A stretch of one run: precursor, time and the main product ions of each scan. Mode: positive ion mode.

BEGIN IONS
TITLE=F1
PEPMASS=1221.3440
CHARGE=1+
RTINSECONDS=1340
355.053 100
357.019 30
503.513 36
668.853 42
783.955 25
784.756 51
977.944 32
992.934 29
1031.874 26
1112.839 33
1160.036 28
1162.703 38
1185.360 27
1187.422 83
END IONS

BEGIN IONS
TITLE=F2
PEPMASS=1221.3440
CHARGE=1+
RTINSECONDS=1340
340.998 40
356.263 42
428.957 55
878.861 75
922.773 33
980.864 59
1035.700 47
1055.409 42
1133.018 31
1163.885 32
1185.340 79
1186.383 76
1202.849 37
1203.805 100
END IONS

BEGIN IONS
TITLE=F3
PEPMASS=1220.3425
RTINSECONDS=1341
669.694 59
815.292 54
895.640 59
899.942 35
1023.058 33
1105.719 40
1132.095 34
1160.412 51
1174.810 53
1175.654 64
1184.984 78
1191.814 55
1201.946 56
1202.765 100
END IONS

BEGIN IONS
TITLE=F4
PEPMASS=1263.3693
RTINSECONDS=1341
825.715 34
984.831 66
1024.635 33
1030.995 99
1063.876 38
1159.483 41
1208.706 90
1216.724 55
1223.558 37
1225.897 54
1226.618 65
1244.915 100
1245.730 39
1261.779 89
END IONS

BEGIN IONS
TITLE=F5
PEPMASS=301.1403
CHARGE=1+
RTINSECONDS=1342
89.989 11
137.036 22
153.036 12
160.971 13
240.151 100
241.114 37
241.900 19
245.186 23
255.185 42
259.150 19
260.040 19
269.026 11
283.086 45
284.219 51
END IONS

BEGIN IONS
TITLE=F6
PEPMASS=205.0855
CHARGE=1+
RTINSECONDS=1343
100.112 6
104.071 10
115.954 7
134.879 7
135.117 8
163.968 16
187.147 7
205.086 100
END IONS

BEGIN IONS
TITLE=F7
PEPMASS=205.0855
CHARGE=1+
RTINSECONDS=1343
95.127 2
104.034 11
105.071 4
148.977 100
158.947 2
162.997 7
163.962 23
187.152 9
END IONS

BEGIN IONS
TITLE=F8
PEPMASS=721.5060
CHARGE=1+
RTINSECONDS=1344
441.205 11
531.242 12
591.371 14
636.306 28
643.559 12
661.455 62
662.627 11
663.557 12
675.439 11
685.590 22
694.481 22
702.463 32
703.569 100
704.538 37
END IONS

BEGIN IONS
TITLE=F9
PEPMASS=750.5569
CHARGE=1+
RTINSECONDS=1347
663.503 53
665.093 25
686.754 17
687.646 17
688.673 21
690.616 37
691.684 17
692.470 27
714.487 24
715.556 43
723.791 25
731.743 34
732.693 100
733.752 32
END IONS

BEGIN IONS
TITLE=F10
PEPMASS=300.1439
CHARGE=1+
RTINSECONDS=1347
97.993 10
137.169 8
156.986 7
167.995 21
170.064 23
224.108 13
240.043 24
241.061 13
244.988 11
256.181 11
263.902 14
265.191 11
282.300 54
283.138 100
END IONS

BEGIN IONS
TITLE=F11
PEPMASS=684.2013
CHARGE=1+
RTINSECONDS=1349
149.045 29
207.033 9
221.084 47
225.043 28
239.095 14
266.999 9
281.051 18
285.010 18
299.062 13
341.018 100
355.070 68
359.029 74
400.985 17
429.088 43
END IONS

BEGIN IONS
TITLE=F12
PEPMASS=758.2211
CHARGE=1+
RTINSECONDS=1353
147.066 19
149.045 65
221.084 50
225.043 28
239.095 18
281.051 100
285.010 12
299.062 71
341.018 70
344.977 15
355.070 51
359.029 55
415.037 62
429.089 19
END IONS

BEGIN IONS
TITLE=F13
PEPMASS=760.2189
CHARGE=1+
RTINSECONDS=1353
149.045 88
221.084 57
225.043 39
281.051 100
282.052 37
283.049 46
299.062 73
301.059 33
341.018 55
343.016 46
355.070 36
359.029 41
415.037 37
417.035 53
END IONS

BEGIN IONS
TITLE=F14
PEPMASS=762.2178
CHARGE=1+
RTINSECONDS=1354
149.045 100
151.042 40
221.085 51
225.043 34
281.052 70
282.052 50
283.049 88
299.062 52
300.062 35
301.059 63
343.016 69
357.068 43
361.027 54
417.035 52
END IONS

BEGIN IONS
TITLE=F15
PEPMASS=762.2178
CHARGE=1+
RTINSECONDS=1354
281.034 79
282.052 62
283.049 100
284.037 32
301.065 20
357.149 20
430.074 24
431.063 58
432.063 38
433.045 34
504.112 33
505.081 98
506.084 73
507.059 80
END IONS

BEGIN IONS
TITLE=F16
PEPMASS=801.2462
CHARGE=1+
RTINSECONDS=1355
281.962 26
461.250 47
465.224 28
502.784 37
503.504 22
519.223 33
595.332 20
641.303 32
715.222 24
716.661 31
736.009 100
738.111 23
742.714 32
783.179 42
END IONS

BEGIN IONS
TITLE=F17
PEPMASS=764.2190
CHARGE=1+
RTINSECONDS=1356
281.050 38
282.064 51
283.039 100
284.018 57
285.025 49
431.067 35
432.053 35
433.049 53
434.063 26
505.072 36
506.074 54
507.071 92
508.057 60
509.052 52
END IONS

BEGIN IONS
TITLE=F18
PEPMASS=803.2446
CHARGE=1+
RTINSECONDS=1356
475.377 25
486.221 29
541.667 25
614.505 29
699.649 38
729.897 35
743.214 43
744.922 24
750.612 42
766.542 45
767.661 100
784.869 82
785.648 83
786.624 27
END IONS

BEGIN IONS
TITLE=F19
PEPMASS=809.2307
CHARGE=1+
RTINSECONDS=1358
559.272 21
600.285 34
633.415 27
673.613 24
687.980 26
705.424 21
748.256 81
749.628 22
750.506 49
751.366 46
773.498 47
790.523 100
791.427 83
809.222 49
END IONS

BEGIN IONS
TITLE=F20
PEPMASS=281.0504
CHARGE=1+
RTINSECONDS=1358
148.859 5
150.041 9
150.972 6
193.199 8
205.181 4
206.900 19
220.989 8
235.197 5
245.295 12
249.239 4
263.191 50
264.977 15
267.200 26
281.046 100
END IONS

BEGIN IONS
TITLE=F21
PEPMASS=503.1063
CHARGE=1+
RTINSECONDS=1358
147.066 29
149.045 100
167.055 12
221.084 26
239.095 8
281.051 85
299.062 64
326.966 26
341.018 22
344.976 37
359.029 15
399.007 3
415.037 54
END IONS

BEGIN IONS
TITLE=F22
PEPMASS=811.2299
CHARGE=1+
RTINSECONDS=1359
409.163 13
616.180 11
625.512 11
658.690 12
670.366 14
697.028 15
723.867 35
729.187 11
735.530 13
751.746 36
792.704 100
793.661 97
794.697 11
802.207 12
END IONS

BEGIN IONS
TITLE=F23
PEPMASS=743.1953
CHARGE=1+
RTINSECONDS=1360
237.046 13
461.220 37
473.297 65
479.318 11
489.159 23
491.247 22
683.688 26
685.637 19
701.600 10
707.515 14
708.524 42
713.553 11
724.619 39
725.616 100
END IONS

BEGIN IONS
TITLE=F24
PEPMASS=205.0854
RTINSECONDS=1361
101.946 5
163.111 8
163.970 15
194.997 8
205.086 100
END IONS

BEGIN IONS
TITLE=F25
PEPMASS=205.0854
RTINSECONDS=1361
104.140 7
105.089 9
134.857 4
149.051 100
161.114 2
164.021 31
195.083 7
END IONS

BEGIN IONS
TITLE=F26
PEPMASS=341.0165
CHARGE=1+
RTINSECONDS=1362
181.063 4
193.114 3
209.018 5
253.160 4
267.131 4
281.202 2
299.229 3
323.023 12
324.913 100
325.951 9
326.930 3
END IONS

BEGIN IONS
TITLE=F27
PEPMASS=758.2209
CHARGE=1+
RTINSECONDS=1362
147.066 17
149.045 63
221.084 49
225.043 28
239.095 15
281.051 100
285.010 15
299.062 73
341.018 75
344.977 15
355.070 51
359.029 55
415.037 64
429.089 20
END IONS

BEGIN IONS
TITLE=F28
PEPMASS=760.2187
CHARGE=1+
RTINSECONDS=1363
149.045 92
221.085 57
225.043 36
281.051 100
282.051 41
283.048 52
299.062 68
341.018 60
343.015 54
355.070 36
359.029 38
361.026 37
415.038 40
417.035 47
END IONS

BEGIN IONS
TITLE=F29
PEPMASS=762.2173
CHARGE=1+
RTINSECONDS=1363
149.045 100
151.042 44
221.084 56
223.081 37
225.043 40
281.051 66
282.051 50
283.049 93
299.062 51
301.059 71
343.014 84
357.067 60
361.026 49
417.034 65
END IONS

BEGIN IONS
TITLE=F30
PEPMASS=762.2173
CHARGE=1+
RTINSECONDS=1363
281.027 57
282.071 48
283.036 95
285.095 19
300.020 19
301.014 20
430.218 19
431.073 58
432.140 25
433.033 31
504.228 26
505.066 79
506.071 46
507.048 100
END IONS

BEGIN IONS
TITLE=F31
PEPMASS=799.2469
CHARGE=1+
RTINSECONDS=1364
103.853 89
132.089 68
176.126 86
258.026 75
342.954 91
426.982 73
768.696 100
END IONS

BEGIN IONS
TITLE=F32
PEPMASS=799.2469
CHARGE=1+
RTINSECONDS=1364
257.924 13
419.200 15
524.432 24
547.295 26
643.706 14
685.667 14
709.368 15
738.621 15
741.569 14
763.475 49
780.791 51
781.679 100
782.552 35
784.412 16
END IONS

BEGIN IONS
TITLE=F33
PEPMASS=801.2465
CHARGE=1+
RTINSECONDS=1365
397.264 23
517.730 28
549.420 22
566.287 25
659.634 22
687.705 23
712.904 24
713.781 43
737.532 28
741.765 41
743.787 24
765.829 29
782.835 100
783.842 82
END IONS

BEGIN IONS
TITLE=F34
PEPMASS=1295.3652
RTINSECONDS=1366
280.908 17
341.041 30
342.055 19
354.943 46
356.060 25
428.971 48
430.077 26
445.015 19
502.915 20
1235.941 13
1244.223 26
1258.420 14
1259.677 65
1260.313 100
END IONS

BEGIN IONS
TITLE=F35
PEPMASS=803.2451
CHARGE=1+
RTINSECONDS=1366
413.195 21
550.325 19
600.526 25
740.928 24
742.750 23
743.626 44
745.534 31
750.362 40
760.772 23
767.475 88
773.561 30
775.660 19
784.549 84
785.565 100
END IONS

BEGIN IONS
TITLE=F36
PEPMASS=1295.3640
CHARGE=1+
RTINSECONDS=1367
325.031 11
341.084 25
344.017 36
355.014 49
355.985 17
372.070 20
428.948 12
430.179 85
431.127 36
445.937 41
503.041 16
506.118 11
1261.363 42
1262.258 100
END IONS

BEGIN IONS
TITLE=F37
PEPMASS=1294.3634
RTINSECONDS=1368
341.128 8
354.982 63
359.013 9
371.003 7
415.017 10
429.085 40
445.059 8
503.114 19
1021.434 7
1041.715 14
1193.870 7
1243.204 15
1258.012 15
1259.119 100
END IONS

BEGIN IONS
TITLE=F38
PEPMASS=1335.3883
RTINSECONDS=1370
615.526 41
758.656 60
936.138 53
937.605 37
1080.373 41
1172.273 55
1272.705 36
1274.876 100
1275.906 80
1282.151 38
1307.929 33
1316.961 43
1325.661 69
1326.908 31
END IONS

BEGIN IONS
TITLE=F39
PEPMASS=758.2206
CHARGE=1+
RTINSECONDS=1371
147.066 17
149.045 65
221.084 49
225.043 31
239.095 17
281.051 100
285.009 12
299.062 71
341.018 72
344.977 17
355.070 48
359.029 52
415.037 63
429.088 19
END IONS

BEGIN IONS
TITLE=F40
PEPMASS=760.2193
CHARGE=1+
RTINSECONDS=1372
149.045 96
221.085 58
225.043 35
281.051 100
282.052 34
283.049 41
299.062 64
301.060 34
341.017 62
343.016 51
355.071 40
359.029 40
361.026 35
417.035 54
END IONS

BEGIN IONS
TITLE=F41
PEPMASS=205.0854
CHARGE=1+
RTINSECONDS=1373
105.124 3
133.006 5
135.136 2
147.105 3
148.954 100
159.026 3
164.031 22
END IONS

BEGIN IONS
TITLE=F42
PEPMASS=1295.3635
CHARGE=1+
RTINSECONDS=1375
355.121 33
429.028 20
503.124 26
1042.417 18
1061.901 31
1109.768 29
1110.805 19
1207.507 53
1221.485 19
1237.959 18
1260.232 72
1261.137 100
1263.046 18
1278.060 35
END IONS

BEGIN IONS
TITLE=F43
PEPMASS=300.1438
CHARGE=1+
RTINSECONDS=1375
99.088 6
105.942 10
112.048 23
142.160 10
156.157 8
205.085 13
240.251 8
245.029 27
254.110 24
258.071 11
263.981 11
276.866 6
282.168 87
283.068 100
END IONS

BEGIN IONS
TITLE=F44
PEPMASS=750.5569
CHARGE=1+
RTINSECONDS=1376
607.309 12
663.308 63
664.990 29
687.533 15
689.658 24
690.467 34
691.432 16
692.441 31
714.655 16
715.482 43
723.500 28
731.665 37
732.572 100
733.533 56
END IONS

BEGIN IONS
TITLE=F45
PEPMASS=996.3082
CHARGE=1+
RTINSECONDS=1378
266.904 13
280.978 25
324.958 16
340.965 45
354.952 84
371.051 99
429.077 56
445.036 100
502.968 28
519.108 35
907.934 18
937.791 16
977.812 26
978.696 44
END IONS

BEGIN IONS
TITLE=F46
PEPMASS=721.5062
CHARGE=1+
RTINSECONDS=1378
156.064 55
195.042 51
371.163 100
372.169 80
418.797 51
549.082 53
549.310 93
585.803 58
591.329 54
605.372 68
643.902 57
675.863 54
680.641 50
712.854 50
END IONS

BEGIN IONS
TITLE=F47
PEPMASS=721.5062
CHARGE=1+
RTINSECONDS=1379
371.291 4
595.315 6
617.615 5
636.384 10
661.505 29
663.311 10
675.589 6
685.601 16
686.669 12
694.671 7
702.653 11
703.608 25
704.699 19
721.502 100
END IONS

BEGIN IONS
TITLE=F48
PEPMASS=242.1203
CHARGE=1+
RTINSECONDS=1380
123.167 7
169.184 12
178.044 4
180.227 6
181.943 100
183.072 14
186.019 9
196.154 12
200.219 14
205.104 12
206.225 8
214.247 12
224.035 75
225.132 22
END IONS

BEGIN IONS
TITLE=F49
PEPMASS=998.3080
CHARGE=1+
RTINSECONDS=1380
107.057 42
107.062 39
136.022 41
200.251 45
202.044 43
308.894 45
359.804 48
372.271 51
541.897 44
711.989 41
745.506 100
746.517 81
794.066 43
END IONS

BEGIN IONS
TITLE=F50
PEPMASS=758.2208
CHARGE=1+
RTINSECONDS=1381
147.066 20
149.045 60
221.084 48
225.043 28
239.095 16
281.051 100
285.010 12
299.062 68
341.018 71
344.976 14
355.070 48
359.029 50
415.037 60
429.088 20
END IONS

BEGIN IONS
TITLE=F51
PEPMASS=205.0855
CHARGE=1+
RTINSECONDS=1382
105.102 2
145.050 3
147.072 3
148.932 100
164.074 15
END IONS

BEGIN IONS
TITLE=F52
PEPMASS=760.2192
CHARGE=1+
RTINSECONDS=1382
149.045 90
221.085 60
281.051 100
282.052 34
283.049 50
299.062 74
301.059 39
341.018 59
343.015 43
355.070 40
359.029 49
361.026 32
415.037 35
417.035 49
END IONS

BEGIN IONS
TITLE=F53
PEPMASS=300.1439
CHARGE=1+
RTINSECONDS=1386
113.941 17
137.060 8
198.233 7
212.124 8
222.129 13
223.184 10
226.143 7
239.957 20
242.289 16
254.221 14
265.233 18
282.019 20
283.203 100
300.140 26
END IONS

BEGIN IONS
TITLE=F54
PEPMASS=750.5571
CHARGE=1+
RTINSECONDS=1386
614.882 13
620.487 12
663.318 45
665.411 22
687.531 37
689.580 18
690.506 34
691.536 26
692.329 52
714.337 34
715.417 50
731.902 54
732.681 100
733.532 46
END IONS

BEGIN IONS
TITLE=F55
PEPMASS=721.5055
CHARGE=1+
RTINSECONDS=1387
107.967 35
109.101 47
197.079 39
357.147 78
358.147 55
371.163 100
372.165 64
385.178 58
549.310 53
561.978 35
605.369 53
646.969 36
661.435 48
667.482 57
END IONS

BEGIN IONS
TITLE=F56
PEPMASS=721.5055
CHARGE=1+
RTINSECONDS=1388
591.248 24
633.460 18
636.346 44
660.664 28
661.429 90
663.427 17
665.210 19
675.578 15
685.475 48
686.614 27
694.271 15
702.642 54
703.644 100
704.589 53
END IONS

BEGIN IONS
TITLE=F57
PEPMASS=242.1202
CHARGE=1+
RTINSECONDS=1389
109.092 6
114.075 8
123.086 7
169.097 13
181.974 100
183.054 12
184.163 11
186.062 6
196.102 12
199.145 6
200.130 16
205.199 5
224.174 47
225.220 30
END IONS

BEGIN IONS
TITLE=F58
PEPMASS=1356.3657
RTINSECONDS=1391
354.890 74
535.058 48
563.140 37
637.958 30
865.435 29
1117.727 51
1224.286 32
1288.518 33
1302.918 47
1312.622 34
1319.362 53
1321.019 100
1337.850 66
1338.898 82
END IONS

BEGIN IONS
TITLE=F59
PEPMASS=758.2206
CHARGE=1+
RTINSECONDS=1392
147.066 17
149.045 62
221.084 53
225.043 31
239.095 17
281.051 100
285.010 13
299.062 71
341.018 73
344.976 15
355.070 52
359.029 54
415.037 62
429.089 21
END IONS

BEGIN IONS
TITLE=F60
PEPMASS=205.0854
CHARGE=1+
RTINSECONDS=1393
105.074 9
123.116 6
162.953 5
163.969 15
205.086 100
END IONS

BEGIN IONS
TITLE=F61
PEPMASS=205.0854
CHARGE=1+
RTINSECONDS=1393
104.017 17
105.056 9
107.055 2
122.960 2
134.916 2
144.905 7
146.935 2
148.959 100
161.060 3
163.917 29
169.031 3
177.139 4
186.980 13
END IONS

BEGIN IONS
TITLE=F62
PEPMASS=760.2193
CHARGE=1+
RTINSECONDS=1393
149.045 94
221.084 62
225.043 42
281.051 100
282.051 41
283.049 51
299.062 78
341.017 71
343.016 58
355.070 46
359.029 49
361.026 38
415.036 45
417.035 60
END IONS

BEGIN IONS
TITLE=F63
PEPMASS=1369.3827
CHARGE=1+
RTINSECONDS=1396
341.140 10
343.156 12
355.069 15
371.145 11
429.106 23
430.003 13
431.162 15
445.197 14
503.086 8
1296.063 8
1318.680 7
1333.360 10
1334.471 33
1335.254 100
END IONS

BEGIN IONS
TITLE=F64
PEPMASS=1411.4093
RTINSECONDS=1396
463.233 45
745.105 33
963.928 30
1087.854 17
1171.891 27
1268.460 21
1270.640 32
1273.608 19
1295.810 61
1353.967 100
1364.971 37
1371.792 33
1392.945 97
1393.727 38
END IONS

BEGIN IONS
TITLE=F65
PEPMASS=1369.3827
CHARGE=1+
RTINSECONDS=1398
324.991 18
340.984 16
341.953 23
355.082 33
356.095 12
429.018 63
503.194 33
504.072 9
963.401 12
977.374 9
1332.480 14
1333.357 56
1334.250 100
1352.009 11
END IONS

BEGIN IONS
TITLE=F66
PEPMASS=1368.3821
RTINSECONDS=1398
341.026 26
355.035 34
371.288 6
429.056 57
445.174 9
503.147 10
519.118 7
954.097 6
1061.325 13
1116.056 6
1253.965 6
1331.522 19
1332.956 100
1333.649 10
END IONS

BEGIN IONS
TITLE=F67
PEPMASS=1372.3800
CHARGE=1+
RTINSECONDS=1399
342.718 7
355.018 7
373.020 7
429.136 12
431.140 37
505.586 6
578.098 22
654.195 7
1098.435 12
1119.893 6
1156.940 8
1272.206 22
1336.148 48
1337.346 100
END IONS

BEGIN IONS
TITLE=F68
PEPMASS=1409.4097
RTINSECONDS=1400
784.937 36
808.786 37
983.519 41
1265.851 46
1288.833 39
1323.861 43
1335.251 43
1345.954 53
1366.287 49
1367.889 69
1390.252 65
1391.223 100
1392.083 38
1399.737 40
END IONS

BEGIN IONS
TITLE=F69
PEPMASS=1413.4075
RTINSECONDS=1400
899.811 33
1086.808 73
1150.059 45
1165.036 49
1218.927 100
1276.633 87
1280.518 49
1362.730 48
1377.145 33
1393.806 59
1394.480 49
1395.399 40
1396.144 45
1398.141 59
END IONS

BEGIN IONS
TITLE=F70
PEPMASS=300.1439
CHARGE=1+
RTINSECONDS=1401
112.985 10
114.028 4
125.114 5
128.073 16
158.109 5
196.110 7
239.915 20
242.096 5
242.928 37
254.212 17
265.244 15
272.095 16
282.068 69
283.088 100
END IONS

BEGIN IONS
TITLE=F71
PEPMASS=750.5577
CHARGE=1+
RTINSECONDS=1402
538.951 12
607.413 10
663.431 31
665.323 37
687.639 21
689.851 23
690.611 30
692.499 36
693.195 10
714.472 21
715.549 58
731.756 31
732.606 100
733.704 46
END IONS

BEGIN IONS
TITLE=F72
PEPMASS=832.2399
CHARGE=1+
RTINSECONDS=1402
147.066 8
149.045 31
221.084 47
225.043 17
239.095 15
266.999 10
281.051 47
285.010 21
299.062 33
341.018 24
355.070 100
359.029 20
400.984 13
415.037 24
END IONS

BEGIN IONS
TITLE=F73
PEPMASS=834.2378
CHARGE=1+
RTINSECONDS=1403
149.045 55
221.084 71
225.043 25
239.095 22
281.051 57
283.048 21
285.010 23
299.062 40
341.017 24
355.070 100
356.070 51
357.067 68
359.028 20
417.036 23
END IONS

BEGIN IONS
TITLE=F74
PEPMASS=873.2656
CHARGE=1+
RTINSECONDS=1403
309.218 100
416.319 25
425.062 30
482.208 40
539.214 25
579.597 40
753.973 34
766.131 31
774.064 39
788.527 30
826.870 61
828.747 65
836.796 58
855.612 52
END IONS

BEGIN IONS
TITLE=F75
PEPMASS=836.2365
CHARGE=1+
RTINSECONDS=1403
149.045 57
221.084 56
223.081 31
281.051 41
282.051 26
283.048 38
299.062 28
301.059 32
343.015 24
355.070 56
356.070 49
357.068 100
358.068 39
359.064 25
END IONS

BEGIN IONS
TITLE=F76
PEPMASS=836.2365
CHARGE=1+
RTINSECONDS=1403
266.999 9
280.999 16
282.015 8
283.028 19
284.978 7
355.023 48
356.064 46
357.046 100
358.033 36
359.018 32
431.035 12
505.140 13
506.060 9
507.031 9
END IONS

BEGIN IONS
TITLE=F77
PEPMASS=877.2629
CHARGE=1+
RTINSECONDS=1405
603.416 29
604.615 63
627.634 18
688.516 14
717.629 15
782.428 11
799.758 15
800.615 44
817.565 24
841.667 15
842.488 40
850.603 24
859.434 100
860.850 56
END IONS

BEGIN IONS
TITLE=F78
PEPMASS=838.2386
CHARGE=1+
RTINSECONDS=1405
268.996 13
283.024 24
284.050 13
285.045 13
355.067 26
356.080 39
357.059 100
358.034 72
359.039 77
360.066 20
361.038 12
433.060 12
507.065 15
838.226 56
END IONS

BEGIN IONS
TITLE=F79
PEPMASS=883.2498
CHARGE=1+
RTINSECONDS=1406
709.384 17
740.715 32
742.902 18
781.862 32
821.832 18
823.596 64
824.717 23
825.702 20
847.020 27
853.587 19
854.211 24
864.695 63
865.574 100
866.807 17
END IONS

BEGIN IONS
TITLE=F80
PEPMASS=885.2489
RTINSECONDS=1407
537.380 29
628.436 25
726.648 25
753.572 23
799.472 24
819.214 38
823.773 53
824.713 57
825.618 100
827.506 71
849.911 72
866.738 98
867.670 70
868.626 53
END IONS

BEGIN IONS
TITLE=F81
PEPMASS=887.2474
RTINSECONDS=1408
757.231 4
796.636 7
812.812 7
825.004 5
827.746 10
828.737 4
829.716 6
830.765 4
849.170 3
851.848 5
856.494 5
868.662 100
869.571 79
870.323 8
END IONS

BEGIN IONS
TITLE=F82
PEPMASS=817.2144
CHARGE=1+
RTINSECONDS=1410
232.245 7
261.999 7
302.121 8
310.893 8
331.182 8
480.762 7
615.953 8
739.523 33
798.577 100
799.579 26
END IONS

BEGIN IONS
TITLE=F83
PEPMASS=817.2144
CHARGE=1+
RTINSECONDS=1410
728.650 6
729.480 4
739.522 14
743.016 5
756.711 20
757.469 33
758.801 11
759.605 8
774.652 4
780.715 9
798.514 100
799.508 88
800.571 23
801.659 4
END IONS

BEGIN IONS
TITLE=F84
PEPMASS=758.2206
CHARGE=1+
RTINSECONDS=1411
147.066 18
149.045 63
221.084 50
225.043 32
239.095 15
281.051 100
285.010 15
299.062 72
341.018 70
344.976 17
355.070 42
359.029 53
415.037 55
429.089 14
END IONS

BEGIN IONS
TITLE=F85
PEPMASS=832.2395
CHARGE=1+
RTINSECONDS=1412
147.066 9
149.045 29
221.084 48
225.043 17
239.095 15
266.999 9
281.051 47
285.010 20
299.062 34
341.018 24
355.070 100
359.029 19
400.984 11
415.037 23
END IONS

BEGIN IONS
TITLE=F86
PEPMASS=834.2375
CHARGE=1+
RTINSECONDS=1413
149.045 57
221.084 67
225.043 22
239.095 21
281.051 52
283.048 23
285.010 31
299.061 35
341.017 24
355.070 100
356.070 45
357.067 59
359.028 21
417.037 19
END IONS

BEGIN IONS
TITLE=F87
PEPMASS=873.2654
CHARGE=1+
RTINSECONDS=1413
709.765 16
714.649 33
742.860 36
757.420 14
793.749 15
812.632 80
813.541 28
814.502 17
826.506 22
827.879 20
836.623 15
837.684 34
854.751 18
855.927 100
END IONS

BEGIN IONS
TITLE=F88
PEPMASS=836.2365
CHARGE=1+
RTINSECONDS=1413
221.048 8
268.100 11
281.022 9
282.027 9
283.067 17
355.104 39
356.056 42
357.048 100
358.053 42
359.068 22
430.196 10
431.124 8
506.177 8
819.186 8
END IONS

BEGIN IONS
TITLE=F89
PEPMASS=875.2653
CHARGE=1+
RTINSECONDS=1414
619.823 24
736.626 33
739.709 49
786.670 23
790.158 34
799.876 36
813.780 43
814.912 66
816.809 45
838.680 48
839.566 80
856.832 66
857.600 100
858.846 26
END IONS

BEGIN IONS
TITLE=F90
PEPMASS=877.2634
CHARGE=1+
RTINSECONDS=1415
445.224 19
603.730 13
673.363 14
745.603 14
791.459 16
817.113 22
819.848 26
823.680 17
841.753 14
848.570 20
858.730 32
859.810 100
860.677 46
861.335 23
END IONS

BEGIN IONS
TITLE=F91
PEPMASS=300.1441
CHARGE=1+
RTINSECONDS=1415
137.174 7
150.126 11
156.129 16
177.168 5
212.173 8
216.148 21
224.143 5
245.053 10
247.084 5
254.153 26
258.716 19
265.165 21
282.304 57
283.128 100
END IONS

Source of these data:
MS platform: LTQ Velos ETD
Run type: blank
Method: LC-MS/MS lipidomics positive mode
Dataset: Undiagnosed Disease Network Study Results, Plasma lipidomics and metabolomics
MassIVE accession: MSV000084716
